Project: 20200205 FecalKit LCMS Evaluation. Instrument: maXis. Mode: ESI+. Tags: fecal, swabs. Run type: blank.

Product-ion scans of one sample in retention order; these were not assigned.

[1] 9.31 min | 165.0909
# Intermediate (5–20 %)
80.9188 97.9411 115.9342 125.0445 150.0819
# Dominant (> 20 %)
124.0602 148.0622 165.0941

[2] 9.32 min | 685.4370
# Intermediate (5–20 %)
185.0317 194.0897 197.0638 237.0932 296.1162 315.1547 325.1452 408.2529 437.2252 470.1247 514.9908 683.3115 683.5522
# Dominant (> 20 %)
685.4354

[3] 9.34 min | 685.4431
# Dominant (> 20 %)
123.0138 157.0638 193.0133 237.0880 295.1334 325.1505 329.1516 381.1651 385.2308 391.1447 420.2236 423.1922 638.0012 683.3787

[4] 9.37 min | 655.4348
# Intermediate (5–20 %)
80.9168 184.8700 283.1021 295.1422 321.1570 329.1540 374.1556 417.2318 446.2717 460.2926 652.3802 653.3419
# Dominant (> 20 %)
445.2672 655.4341

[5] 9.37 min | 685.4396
# Intermediate (5–20 %)
99.0525 179.0827 207.0842 267.0085 275.1419 333.2363 353.1284 514.3522 557.0935 668.4728 670.8205 683.3433 683.4882
# Dominant (> 20 %)
685.4394

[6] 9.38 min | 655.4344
# Minor (≤ 5 %)
137.0331 195.0795 297.1245 351.1832 379.1739 443.2869 652.3595 653.3356
# Intermediate (5–20 %)
369.1796 446.2673 461.2950
# Dominant (> 20 %)
445.2667 460.2880 655.4370

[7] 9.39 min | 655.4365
# Minor (≤ 5 %)
123.0166 255.1243 317.1962 323.1125 365.1447 443.2904 446.2603 652.5372 653.3268
# Intermediate (5–20 %)
417.2389 461.2896
# Dominant (> 20 %)
445.2655 460.2886 655.4326

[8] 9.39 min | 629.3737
# Intermediate (5–20 %)
80.9168 123.0141 170.9509 177.1078 181.0602 191.1586 195.1138 267.1099 307.0829 309.1595 329.0675 455.2054 627.5429
# Dominant (> 20 %)
629.3737

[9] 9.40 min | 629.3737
# Minor (≤ 5 %)
80.9152 211.0808 253.1285 291.0365 329.1486 375.1862 389.7689 398.7599 491.0802 587.4889
# Intermediate (5–20 %)
181.0679 627.3303 627.5193
# Dominant (> 20 %)
629.3741

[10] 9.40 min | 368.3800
# Intermediate (5–20 %)
80.9171 82.9116 123.0185 177.0624 183.0447 193.0634 223.0813 253.0905 267.1045 270.2640 310.1222 315.2215 366.3626
# Dominant (> 20 %)
368.3793

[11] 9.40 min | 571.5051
# Intermediate (5–20 %)
80.9162 246.8194 489.4326 515.4508 569.2675 569.3235
# Dominant (> 20 %)
153.0282 181.0624 210.0584 227.0120 295.1435 329.1432 569.5016 571.5002

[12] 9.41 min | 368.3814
# Intermediate (5–20 %)
82.9142 179.0829 183.0715 195.0807 197.0591 237.0937 239.0764 249.1004 252.8631 311.1386 366.1291 366.1892
# Dominant (> 20 %)
137.0350 368.3793

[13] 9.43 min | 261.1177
# Minor (≤ 5 %)
124.0658 157.0732 161.0740 165.0889 174.0000 178.0869 179.0919 244.0974 245.0650 245.1374
# Intermediate (5–20 %)
90.9471 175.0221
# Dominant (> 20 %)
261.1165

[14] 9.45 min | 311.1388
# Intermediate (5–20 %)
80.9187 82.9138 107.9385 137.0333 138.0465 221.0976 251.1080 252.1141 295.1381
# Dominant (> 20 %)
181.0655 268.2867 309.1218 309.1561 311.1350

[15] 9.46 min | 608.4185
# Dominant (> 20 %)
102.9849 123.0152 149.1154 189.1528 237.0934 239.0743 251.0768 293.1231 321.1490 353.1442 381.1883 459.1657 605.3294 608.4166

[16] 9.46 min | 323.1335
# Intermediate (5–20 %)
90.9505 132.9629 163.0547 171.0938 193.0746 235.1191 247.1119 265.0880 321.0851 321.1248 321.1999 321.2293
# Dominant (> 20 %)
321.1581 323.1326

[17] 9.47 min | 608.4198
# Intermediate (5–20 %)
101.0320 137.0332 281.0875 283.2526 289.2401 605.3613
# Dominant (> 20 %)
265.0960 279.1078 294.0936 309.1617 383.1979 407.1290 606.3524 608.4142

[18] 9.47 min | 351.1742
# Intermediate (5–20 %)
90.9454 97.0727 106.9815 179.0451 226.9291 234.1006 277.1311 277.1632 293.1270 315.1824 349.2519
# Dominant (> 20 %)
349.1544 349.1794 351.1704

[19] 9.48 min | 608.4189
# Minor (≤ 5 %)
123.0253 211.0754 375.3826 427.0121 493.1969 593.3559
# Intermediate (5–20 %)
99.0154 195.0795 311.1671 325.1466 365.1701 437.2076 605.5115
# Dominant (> 20 %)
608.4194

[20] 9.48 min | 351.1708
# Intermediate (5–20 %)
80.9160 190.8847 191.0489 231.0806 233.1030 263.1164 291.1497 292.1143 293.1297 295.1514 349.2256
# Dominant (> 20 %)
237.0942 349.1535 351.1682

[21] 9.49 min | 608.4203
# Minor (≤ 5 %)
253.0890 293.1251 323.1432 365.2169 373.0597 381.2002 391.1987 568.9670 583.9971 588.3895 605.3334 605.3963 606.2870
# Dominant (> 20 %)
608.4186

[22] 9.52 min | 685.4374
# Intermediate (5–20 %)
118.9533 123.0162 165.0627 183.0438 223.0811 235.0708 267.1139 311.1237 319.1378 369.1369 682.3734 683.5519 683.6140
# Dominant (> 20 %)
685.4373

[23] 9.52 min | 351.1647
# Intermediate (5–20 %)
123.0173 163.0922 193.0615 198.0247 205.0610 221.0621 226.9337 237.0867 239.0765 292.9952 349.0820 349.2288
# Dominant (> 20 %)
349.1528 351.1628

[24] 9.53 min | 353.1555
# Intermediate (5–20 %)
124.9954 137.0303 163.0561 179.0503 181.0656 183.0455 221.0999 223.0763 226.9299 237.0936 291.1479 293.1234
# Dominant (> 20 %)
123.0167 351.1662

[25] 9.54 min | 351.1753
# Intermediate (5–20 %)
80.9167 137.0288 179.0452 181.0641 193.0658 233.1053 267.1033 283.0993 291.1430 295.1359 349.2676
# Dominant (> 20 %)
123.0159 349.1551 351.1731

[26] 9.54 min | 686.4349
# Intermediate (5–20 %)
113.1038 212.0788 233.0980 293.1232 304.1202 311.1706 365.1891 389.2620 683.3174 683.3475
# Dominant (> 20 %)
123.0173 243.0840 409.2099 686.4409

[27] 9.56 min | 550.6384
# Intermediate (5–20 %)
132.9686 421.2071 493.0149 547.3636
# Dominant (> 20 %)
138.0401 216.9023 235.1096 278.1391 298.3334 299.3329 375.2415 383.1975 547.2882 548.3653

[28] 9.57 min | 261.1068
# Dominant (> 20 %)
90.9475 124.0589 126.0014 145.0244 166.0735 170.9512 177.0736 180.1279 183.9548 205.0416 217.8890 222.0693 225.0544 243.1251

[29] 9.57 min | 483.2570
# Intermediate (5–20 %)
281.1196 296.1548 311.1633 436.3566 481.2956
# Dominant (> 20 %)
107.9369 132.9625 137.0325 181.0632 267.1032 293.1605 353.1964 481.2343 483.2522

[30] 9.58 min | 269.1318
# Dominant (> 20 %)
80.9180 81.0382 83.0505 95.0570 107.9372 137.0716 156.9778 180.0806 181.0649 184.0256 184.8740 195.0434 196.0231 267.1479

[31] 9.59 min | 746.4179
# Intermediate (5–20 %)
82.9182 133.9538 146.9772 179.0506 216.9052 249.1336 377.2589 515.4800 563.3505 659.3698 743.3058 743.4649 743.6293
# Dominant (> 20 %)
746.4196

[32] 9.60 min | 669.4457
# Intermediate (5–20 %)
251.1088 283.1030 425.2075 667.2952 667.4600
# Dominant (> 20 %)
80.9163 226.9322 309.1591 312.2842 329.1501 349.2402 425.2385 667.3544 669.4492

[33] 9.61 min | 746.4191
# Intermediate (5–20 %)
181.0608 247.1010 288.0455 446.1317 496.8831 643.3447 685.4070
# Dominant (> 20 %)
123.0159 211.0780 387.1953 743.3966 743.5023 743.6311 746.4159

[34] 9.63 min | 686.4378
# Intermediate (5–20 %)
215.0192 235.0805 253.0934 312.1320 367.1685 368.1730 419.1904 519.4252 617.0796 683.3404 683.5412 684.5593
# Dominant (> 20 %)
124.0599 686.4416

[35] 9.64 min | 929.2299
# Dominant (> 20 %)
207.0122 226.0448 271.1115 284.9976 295.1366 303.1057 351.1757 355.0628 356.4236 371.0903 429.0795 611.3345 885.0326 929.2296

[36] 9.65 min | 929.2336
# Intermediate (5–20 %)
149.0207 281.0439 355.0579 356.0573 357.0627 359.0147 371.0947 373.0845 429.0835 445.1103 446.1297 447.1105 926.2836
# Dominant (> 20 %)
929.2300

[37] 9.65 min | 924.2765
# Dominant (> 20 %)
221.0592 266.9871 281.0387 284.9964 297.0663 299.0497 299.0791 341.0086 355.0611 356.0604 359.0184 371.0942 429.0804 890.2330

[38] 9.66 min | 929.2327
# Intermediate (5–20 %)
266.9819 281.0471 341.0094 355.0601 356.0665 357.0583 371.0955 372.0938 373.0903 430.0835 445.1160 446.1166 926.2749
# Dominant (> 20 %)
929.2289

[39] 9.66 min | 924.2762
# Intermediate (5–20 %)
300.0612 356.0611 520.1401
# Dominant (> 20 %)
223.0469 266.9833 281.0356 284.9959 299.0526 355.0607 371.0923 372.0959 373.0896 429.0872 445.1167

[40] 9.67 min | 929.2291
# Intermediate (5–20 %)
208.0225 223.0466 341.0090 355.0624 356.0587 357.0601 359.0147 371.0943 373.1129 430.0864 431.0773 925.2817 926.2548
# Dominant (> 20 %)
929.2351

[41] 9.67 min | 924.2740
# Dominant (> 20 %)
223.0473 266.9855 299.0485 339.1597 355.0666 356.0554 359.0267 361.0146 371.0968 372.0888 429.0833 431.0771 445.1189 924.2603

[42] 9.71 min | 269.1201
# Dominant (> 20 %)
82.9137 107.9371 113.0327 134.9763 146.9966 181.0647 189.0918 190.9816 210.0651 211.1214 226.2397 238.0664 250.1277 267.1158

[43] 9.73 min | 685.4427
# Minor (≤ 5 %)
102.9870 132.9611 181.0652 205.0277 261.0941 353.1884 495.2635 679.3849 683.5526
# Intermediate (5–20 %)
123.0157 339.1334 683.3434 683.4417
# Dominant (> 20 %)
685.4380

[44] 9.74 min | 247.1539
# Intermediate (5–20 %)
125.0650 247.1538
# Dominant (> 20 %)
124.0613

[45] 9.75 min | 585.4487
# Intermediate (5–20 %)
181.0616 195.0794 207.1194 216.9171 223.0783 245.0670 267.1040 293.1227 311.1306 329.1439 542.9788 582.3616 583.3121
# Dominant (> 20 %)
585.4538

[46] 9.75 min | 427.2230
# Intermediate (5–20 %)
150.0073 178.8773 185.1390 191.0513 203.0358 216.9082 348.1611 367.1690 425.3032
# Dominant (> 20 %)
80.9177 90.9480 237.0939 425.2077 427.2219

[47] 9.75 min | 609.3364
# Intermediate (5–20 %)
90.9478 175.0103 237.0975 275.1562 309.1241 323.1349 338.2028 370.1179 437.2159 565.3181 607.3030 607.3409 607.3835
# Dominant (> 20 %)
609.3405

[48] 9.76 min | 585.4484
# Minor (≤ 5 %)
264.8389 287.1158 379.9731 527.2874 530.3926 541.4039 546.9818
# Intermediate (5–20 %)
123.0140 325.1430 369.1787 447.2224 583.2741 583.3109
# Dominant (> 20 %)
585.4509

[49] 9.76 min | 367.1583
# Intermediate (5–20 %)
82.9137 123.0151 181.0624 191.0167 207.0046 207.0889 209.0563 253.0935 308.1087 311.1350
# Dominant (> 20 %)
237.0918 365.1518 365.2000 367.1638

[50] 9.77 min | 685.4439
# Minor (≤ 5 %)
137.0321 177.0687 392.0296 452.9607
# Intermediate (5–20 %)
123.0204 138.9795 181.0664 207.0507 219.0846 239.1074 683.4044 683.5494 683.6403
# Dominant (> 20 %)
685.4382

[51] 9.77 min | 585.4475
# Minor (≤ 5 %)
181.0647 227.0167 270.1319 295.1501 325.1438 411.1615 419.1202 529.3983 530.3986
# Intermediate (5–20 %)
80.9148 583.2565 583.3082 583.3464
# Dominant (> 20 %)
585.4461

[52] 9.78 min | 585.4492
# Intermediate (5–20 %)
137.0345 170.9501 177.1088 211.0802 267.1489 295.0043 385.0674 415.2455 416.9739 530.3832 582.3408 583.2711 583.3075
# Dominant (> 20 %)
585.4502

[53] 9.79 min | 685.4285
# Intermediate (5–20 %)
133.9502 179.0511 235.0769 235.1277 249.0968 250.1055 341.1482 343.1290 367.1560 390.7844 467.2456 683.3144 683.6214
# Dominant (> 20 %)
685.4370

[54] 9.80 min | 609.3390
# Intermediate (5–20 %)
123.0177 124.0214 175.0128 193.0695 251.0907 255.1063 319.1071 421.2099 481.2919 606.3304 607.2750 607.3141 607.7318
# Dominant (> 20 %)
609.3392

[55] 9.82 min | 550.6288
# Minor (≤ 5 %)
123.0170 184.8703 218.8996 226.1678 226.9379 296.3269 299.3395 323.2524 341.1461 547.3447 548.4377 548.6101
# Intermediate (5–20 %)
298.3340
# Dominant (> 20 %)
550.6254

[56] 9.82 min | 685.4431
# Minor (≤ 5 %)
148.9650 208.8699 256.9560 273.0556 293.1537 303.8971 305.1225 321.1592 515.2639 623.3172 683.3586
# Intermediate (5–20 %)
181.0288 197.0600
# Dominant (> 20 %)
685.4381

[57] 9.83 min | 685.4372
# Minor (≤ 5 %)
172.9566 197.0675 209.0667 226.9407 309.1222 369.1835 399.2256 399.3635 627.5699 683.6217
# Intermediate (5–20 %)
137.0326 329.1467 683.3690
# Dominant (> 20 %)
685.4361

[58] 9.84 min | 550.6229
# Minor (≤ 5 %)
109.0742 139.0486 203.0081 240.1212 261.0589 265.0910 295.0968 347.1049 425.1793 491.3288 547.3640 547.4028
# Intermediate (5–20 %)
298.3340
# Dominant (> 20 %)
550.6267

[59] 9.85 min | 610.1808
# Dominant (> 20 %)
121.0365 123.0166 181.0642 197.0611 221.0710 266.9879 279.1037 283.2496 287.9895 355.0570 402.9742 417.2382 607.3072 608.3525

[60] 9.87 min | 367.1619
# Intermediate (5–20 %)
177.1051 179.0541 249.1030 253.0893 277.1284 285.0645 309.1498 311.1442
# Dominant (> 20 %)
237.0966 307.1481 365.1528 365.1865 365.2494 367.1660
